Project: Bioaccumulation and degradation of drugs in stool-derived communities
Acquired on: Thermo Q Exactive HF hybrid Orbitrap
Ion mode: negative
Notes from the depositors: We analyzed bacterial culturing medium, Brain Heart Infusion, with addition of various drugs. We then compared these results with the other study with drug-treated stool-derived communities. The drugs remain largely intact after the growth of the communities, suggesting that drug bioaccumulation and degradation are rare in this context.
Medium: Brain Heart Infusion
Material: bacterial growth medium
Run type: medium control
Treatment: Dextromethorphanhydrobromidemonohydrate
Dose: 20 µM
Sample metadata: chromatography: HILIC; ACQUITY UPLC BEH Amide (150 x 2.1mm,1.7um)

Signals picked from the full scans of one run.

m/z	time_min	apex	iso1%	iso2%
315.081	1.96	2.6e5	-	-
124.040	1.96	2.5e5	-	-
323.092	1.96	1.7e5	-	-
202.072	1.97	5.5e5	-	-
290.071	1.97	3.5e5	-	-
154.980	1.97	3.4e5	-	-
570.352	1.97	2.5e5	37	-
252.948	1.97	2.3e5	-	-
185.056	1.97	2.2e5	-	-
381.152	1.97	1.7e5	-	-
257.089	1.97	1.6e5	-	-
181.098	1.97	1.5e5	-	-
602.320	1.97	1.4e5	-	-
255.072	1.98	1.1e6	10	-
313.114	1.98	7.8e5	-	-
219.077	1.98	3.5e5	-	-
71.013	1.98	3.4e5	-	-
213.034	1.98	3.4e5	-	-
311.140	1.98	3.4e5	24	-
275.059	1.98	1.9e5	-	-
123.056	1.98	1.8e5	-	-
163.061	1.98	1.6e5	-	-
271.130	1.98	1.6e5	-	-
182.068	1.98	1.6e5	-	-
232.083	1.98	1.3e5	-	-
225.061	1.99	1.1e6	9	-
338.110	1.99	7.7e5	10	-
114.055	1.99	2.6e5	-	-
477.247	1.99	2.0e5	-	-
158.045	1.99	1.1e6	6	-
283.120	1.99	2.8e5	-	-
198.077	1.99	2.8e5	-	-
522.304	1.99	2.3e5	-	-
439.293	1.99	2.3e5	25	-
131.034	1.99	2.2e5	-	-
296.100	1.99	2.1e5	-	-
149.045	1.99	1.8e5	-	-
187.018	1.99	1.6e5	-	-
269.088	1.99	1.5e5	-	-
181.017	1.99	1.3e5	-	-
94.980	2.00	9.4e5	-	-
285.113	2.00	4.5e5	-	-
456.233	2.00	3.5e5	-	-
378.217	2.00	2.4e5	-	-
275.071	2.00	2.4e5	-	-
250.133	2.00	2.2e5	-	-
363.129	2.00	2.2e5	-	-
143.034	2.00	2.2e5	-	-
393.098	2.00	2.1e5	-	-
98.035	2.00	2.0e5	-	-
157.014	2.00	2.0e5	-	-
275.045	2.00	1.9e5	-	-
325.152	2.00	1.8e5	-	-
62.284	2.00	1.7e5	-	-
62.283	2.00	1.7e5	-	-
312.132	2.00	1.5e5	-	-
169.098	2.00	1.5e5	-	-
287.109	2.00	1.5e5	-	-
271.145	2.00	1.4e5	-	-
349.061	2.00	1.4e5	-	-
554.273	2.00	1.3e5	-	-
241.083	2.01	1.1e6	11	-
184.072	2.01	7.8e5	8	-
367.105	2.01	5.4e5	13	-
242.052	2.01	4.7e5	-	-
298.130	2.01	4.6e5	18	-
368.194	2.01	3.8e5	20	-
493.315	2.01	3.6e5	32	-
414.200	2.01	3.6e5	-	-
248.023	2.01	2.3e5	-	-
388.209	2.01	2.1e5	-	-
431.192	2.01	1.6e5	-	-
590.251	2.01	1.5e5	-	-
405.236	2.01	1.5e5	-	-
258.052	2.01	1.5e5	-	-
557.258	2.01	1.4e5	-	-
625.303	2.01	5.4e5	28	-
61.987	2.01	5.3e5	-	-
299.034	2.01	2.8e5	-	-
530.239	2.01	2.8e5	-	-
198.088	2.01	2.5e5	-	-
411.108	2.01	1.9e5	-	-
78.779	2.01	1.5e5	-	-
78.781	2.01	1.3e5	-	-
399.225	2.01	1.3e5	-	-
306.157	2.02	8.1e5	-	-
372.157	2.02	3.8e5	22	-
354.141	2.02	2.8e5	-	-
402.225	2.02	1.3e5	-	-
357.165	2.03	1.4e6	15	-
279.148	2.03	4.3e5	-	-
60.793	2.03	3.6e5	-	-
244.169	2.03	3.5e5	-	-
60.792	2.03	3.4e5	-	-
306.167	2.03	2.1e5	-	-
311.159	2.03	2.0e5	-	-
199.181	2.03	1.9e5	-	-
550.336	2.03	1.8e5	-	-
225.052	2.03	1.8e5	-	-
281.145	2.03	1.4e5	-	-
214.083	2.04	1.3e6	-	-
340.224	2.04	1.2e6	22	-
458.263	2.04	3.3e5	28	-
343.096	2.04	3.2e5	-	-
690.384	2.04	2.9e5	37	-
195.114	2.04	1.9e5	-	-
289.104	2.04	1.9e5	-	-
418.256	2.04	1.9e5	-	-
406.235	2.04	1.8e5	-	-
450.237	2.04	1.4e5	33	-
150.055	2.04	1.3e5	-	-
584.404	2.04	1.3e5	-	-
887.469	2.04	9.0e5	53	16
316.167	2.04	7.3e5	-	-
346.141	2.04	4.3e5	20	-
582.315	2.04	3.7e5	36	-
333.029	2.04	1.4e5	-	-
538.361	2.04	1.3e5	-	-
376.224	2.05	6.5e5	37	-
247.039	2.05	4.0e5	-	-
212.093	2.05	2.9e5	-	-
399.261	2.05	2.6e5	18	-
268.032	2.05	1.9e5	-	-
329.126	2.06	3.1e5	19	-
344.097	2.06	2.6e5	-	-
434.159	2.06	1.5e5	-	-
266.115	2.07	5.4e5	15	-
235.120	2.07	5.1e5	-	-
216.930	2.07	2.4e5	-	-
390.167	2.07	2.4e5	-	-
496.315	2.07	1.8e5	-	-
226.862	2.07	1.3e6	-	-
144.909	2.07	7.9e5	-	-
192.077	2.07	6.1e5	-	-
61.987	2.07	4.4e5	-	-
523.124	2.07	3.0e5	-	-
246.848	2.07	2.5e5	-	-
225.865	2.07	2.2e5	-	-
439.140	2.07	2.0e5	-	-
143.901	2.07	1.5e5	-	-
231.932	2.08	9.0e5	-	-
306.157	2.08	3.9e5	-	-
211.082	2.08	3.3e5	-	-
575.203	2.08	2.9e5	28	-
80.964	2.08	2.9e5	-	-
352.163	2.08	2.5e5	-	-
333.131	2.08	2.1e5	-	-
125.024	2.08	1.5e5	-	-
359.001	2.08	1.3e5	-	-
467.080	2.09	9.7e5	20	7
267.092	2.09	9.3e5	16	-
165.076	2.09	6.8e5	-	-
322.072	2.09	6.5e5	13	-
412.209	2.09	5.0e5	-	-
240.099	2.09	4.6e5	-	-
295.053	2.09	4.2e5	-	-
421.137	2.09	3.1e5	24	-
215.086	2.09	2.0e5	-	-
487.187	2.09	1.9e5	-	-
332.114	2.09	1.8e5	-	-
313.098	2.09	1.7e5	-	-
297.049	2.09	1.5e5	-	-
279.070	2.09	1.3e5	-	-
373.069	2.09	1.5e6	15	-
519.159	2.09	1.4e6	22	8
173.056	2.09	1.3e6	8	3
634.325	2.09	8.4e5	37	12
113.035	2.09	7.8e5	-	-
537.239	2.09	3.8e5	23	-
143.045	2.09	3.4e5	-	-
391.149	2.09	2.9e5	-	-
145.991	2.09	2.1e5	-	-
358.083	2.09	2.0e5	-	-
391.220	2.09	1.5e5	-	-
588.308	2.09	1.5e5	-	-
316.167	2.10	1.1e6	19	-
442.218	2.10	4.6e5	-	-
509.237	2.10	4.2e5	33	-
404.113	2.10	3.5e5	-	-
364.201	2.10	2.2e5	-	-
763.371	2.10	1.9e5	-	-
191.001	2.10	1.7e5	-	-
375.121	2.11	2.6e5	-	-
527.157	2.11	2.5e5	-	-
539.267	2.11	2.2e5	-	-
413.277	2.11	1.7e5	-	-
417.218	2.11	1.5e5	-	-
685.361	2.11	1.5e5	-	-
493.188	2.12	3.2e5	-	-
264.076	2.12	2.2e5	-	-
125.035	2.12	1.6e5	-	-
498.257	2.12	1.4e5	-	-
135.030	2.12	1.4e5	-	-
335.061	2.12	1.4e5	-	-
405.224	2.12	1.5e6	19	-
441.236	2.12	1.1e6	23	-
245.114	2.12	9.2e5	12	-
259.130	2.12	7.8e5	12	-
116.071	2.12	7.8e5	-	-
234.101	2.12	6.2e5	-	-
100.003	2.12	2.7e5	-	-
303.050	2.12	2.0e5	-	-
443.179	2.12	1.9e5	-	-
454.232	2.12	1.9e5	-	-
501.185	2.12	1.4e5	-	-
477.212	2.12	1.4e5	-	-
488.215	2.12	1.3e5	-	-
330.113	2.12	1.3e5	-	-
261.055	2.13	7.7e5	10	-
61.987	2.13	5.0e5	-	-
378.143	2.13	5.0e5	-	-
211.028	2.13	3.6e5	-	-
671.306	2.13	3.2e5	42	-
412.134	2.13	2.4e5	-	-
281.125	2.13	2.3e5	-	-
348.193	2.13	2.3e5	-	-
392.220	2.13	2.2e5	-	-
361.137	2.13	2.1e5	-	-
188.056	2.13	2.0e5	-	-
385.246	2.13	1.7e5	-	-
692.401	2.13	1.7e5	-	-
440.201	2.13	1.7e5	-	-
139.984	2.14	1.1e6	-	-
342.167	2.14	9.5e5	15	-
219.008	2.14	5.0e5	-	-
264.088	2.14	4.7e5	-	-
358.181	2.14	4.1e5	-	-
587.330	2.14	1.8e5	-	-
264.055	2.14	1.3e5	-	-
314.184	2.14	1.3e6	11	-
322.131	2.14	4.0e5	18	-
362.209	2.14	2.0e5	-	-
302.162	2.14	1.9e5	-	-
429.218	2.14	1.8e5	-	-
295.112	2.15	8.4e5	14	-
526.234	2.15	3.7e5	-	-
317.135	2.15	2.0e5	-	-
302.151	2.16	6.9e5	-	-
424.184	2.16	4.3e5	-	-
195.114	2.16	2.0e5	-	-
415.220	2.16	1.9e5	-	-
678.384	2.16	1.7e5	-	-
309.121	2.16	1.4e5	-	-
437.277	2.17	1.2e6	25	-
344.146	2.17	9.2e5	16	-
296.100	2.17	6.0e5	-	-
233.167	2.17	6.0e5	-	-
233.038	2.17	5.7e5	-	-
428.202	2.17	3.8e5	-	-
153.066	2.17	3.6e5	-	-
477.272	2.17	3.5e5	-	-
235.111	2.17	3.1e5	-	-
333.029	2.17	3.0e5	-	-
505.194	2.17	2.9e5	-	-
214.072	2.17	2.6e5	-	-
367.162	2.17	2.5e5	-	-
215.140	2.17	2.4e5	-	-
536.262	2.17	2.3e5	-	-
439.209	2.17	2.3e5	-	-
470.215	2.17	1.8e5	-	-
280.083	2.17	1.6e5	-	-
197.056	2.17	1.4e5	-	-
183.092	2.17	1.4e5	-	-
560.321	2.17	1.3e5	-	-
360.195	2.17	5.3e5	18	-
233.173	2.17	4.4e5	-	-
203.067	2.17	2.9e5	-	-
246.098	2.17	2.9e5	-	-
603.265	2.17	2.7e5	-	-
522.330	2.17	2.5e5	-	-
552.268	2.17	2.1e5	-	-
383.194	2.17	2.1e5	-	-
579.352	2.17	1.8e5	-	-
535.278	2.17	1.7e5	-	-
431.230	2.17	1.5e5	35	-
350.185	2.18	1.4e6	16	-
151.060	2.18	5.2e5	-	-
396.172	2.18	3.6e5	-	-
197.066	2.18	3.6e5	-	-
219.089	2.18	2.6e5	-	-
343.149	2.18	2.1e5	-	-
255.065	2.18	1.9e5	-	-
398.169	2.18	1.3e5	-	-
443.288	2.18	1.3e5	-	-
228.088	2.19	3.8e5	-	-
215.868	2.19	3.7e5	-	-
419.170	2.19	2.0e5	-	-
259.816	2.19	1.5e6	-	-
205.839	2.19	1.4e6	-	-
207.836	2.19	1.2e6	-	-
368.102	2.19	5.7e5	22	35
486.203	2.19	4.5e5	-	-
209.833	2.19	4.3e5	-	-
258.819	2.19	3.8e5	-	-
256.822	2.19	3.7e5	-	-
253.827	2.19	3.5e5	-	-
219.845	2.19	3.4e5	-	-
192.033	2.19	2.7e5	-	-
201.088	2.19	2.6e5	-	-
151.039	2.19	2.5e5	-	-
221.842	2.19	2.1e5	-	-
401.205	2.19	2.0e5	-	-
262.072	2.19	2.0e5	-	-
271.094	2.19	1.5e5	-	-
180.066	2.20	1.0e6	-	-
227.049	2.20	8.3e5	-	-
259.049	2.20	7.9e5	-	-
545.283	2.20	6.5e5	-	-
94.924	2.20	4.4e5	-	-
426.236	2.20	4.0e5	-	-
133.015	2.20	3.9e5	-	-
205.073	2.20	3.6e5	-	-
221.903	2.20	3.2e5	-	-
353.147	2.20	3.2e5	-	-
98.800	2.20	3.1e5	-	-
174.839	2.20	3.0e5	-	-
257.151	2.20	2.9e5	-	-
301.070	2.20	2.3e5	-	-
394.158	2.20	2.3e5	-	-
232.119	2.20	2.0e5	-	-
475.255	2.20	1.6e5	-	-
210.077	2.20	1.5e5	-	-
285.000	2.20	1.5e5	-	-
284.114	2.20	1.5e5	-	-
96.969	2.21	1.3e6	-	-
177.040	2.21	1.3e6	-	-
256.119	2.21	1.2e6	12	-
193.815	2.21	9.0e5	-	-
230.114	2.21	8.6e5	-	-
463.197	2.21	8.3e5	-	-
592.292	2.21	7.9e5	-	-
266.091	2.21	7.1e5	-	-
197.012	2.21	6.6e5	-	-
380.195	2.21	6.5e5	17	34
324.157	2.21	5.9e5	-	-
374.116	2.21	5.8e5	-	-
92.927	2.21	5.7e5	-	-
338.139	2.21	5.5e5	-	-
344.219	2.21	5.4e5	-	-
360.133	2.21	4.6e5	-	-
98.798	2.21	4.3e5	-	-
302.162	2.21	4.1e5	-	-
234.044	2.21	4.1e5	-	-
469.231	2.21	4.0e5	-	-
230.067	2.21	3.9e5	-	-
254.016	2.21	3.6e5	-	-
164.874	2.21	3.5e5	-	-
172.842	2.21	3.4e5	-	-
348.193	2.21	3.1e5	-	-
292.096	2.21	3.1e5	-	-
359.146	2.21	3.0e5	-	-
473.254	2.21	2.9e5	-	-
268.088	2.21	2.9e5	-	-
285.146	2.21	2.8e5	-	-
320.125	2.21	2.7e5	-	-
301.141	2.21	2.6e5	-	-
203.799	2.21	2.5e5	-	-
315.156	2.21	2.2e5	-	-
250.039	2.21	2.2e5	-	-
293.091	2.21	2.0e5	-	-
451.139	2.21	2.0e5	-	-
348.169	2.21	1.9e5	-	-
386.193	2.21	1.8e5	-	-
295.052	2.21	1.8e5	-	-
313.032	2.21	1.6e5	-	-
435.238	2.21	1.6e5	-	-
111.008	2.21	1.5e5	-	-
212.033	2.21	1.5e5	-	-
374.140	2.21	1.5e5	-	-
199.856	2.21	1.4e5	-	-
353.112	2.21	1.4e5	-	-
153.868	2.22	1.5e6	-	-
208.934	2.22	1.3e6	-	-
380.141	2.22	1.3e6	17	-
402.118	2.22	1.2e6	-	-
392.106	2.22	1.1e6	24	39
302.151	2.22	9.8e5	-	-
427.220	2.22	8.6e5	-	-
166.017	2.22	5.1e5	-	-
132.946	2.22	4.9e5	-	-
338.128	2.22	4.7e5	-	-
127.025	2.22	4.4e5	-	-
116.017	2.22	4.4e5	-	-
272.125	2.22	4.2e5	-	-
602.331	2.22	3.9e5	-	-
407.113	2.22	3.9e5	-	-
227.032	2.22	3.4e5	-	-
465.194	2.22	3.4e5	-	-
308.102	2.22	3.1e5	-	-
319.094	2.22	3.1e5	-	-
289.140	2.22	2.9e5	-	-
254.151	2.22	2.7e5	-	-
157.862	2.22	2.5e5	-	-
594.289	2.22	2.5e5	-	-
360.178	2.22	2.2e5	-	-
226.108	2.22	2.1e5	-	-
233.060	2.22	1.9e5	-	-
302.066	2.22	1.9e5	-	-
83.529	2.22	1.8e5	-	-
256.059	2.22	1.8e5	-	-
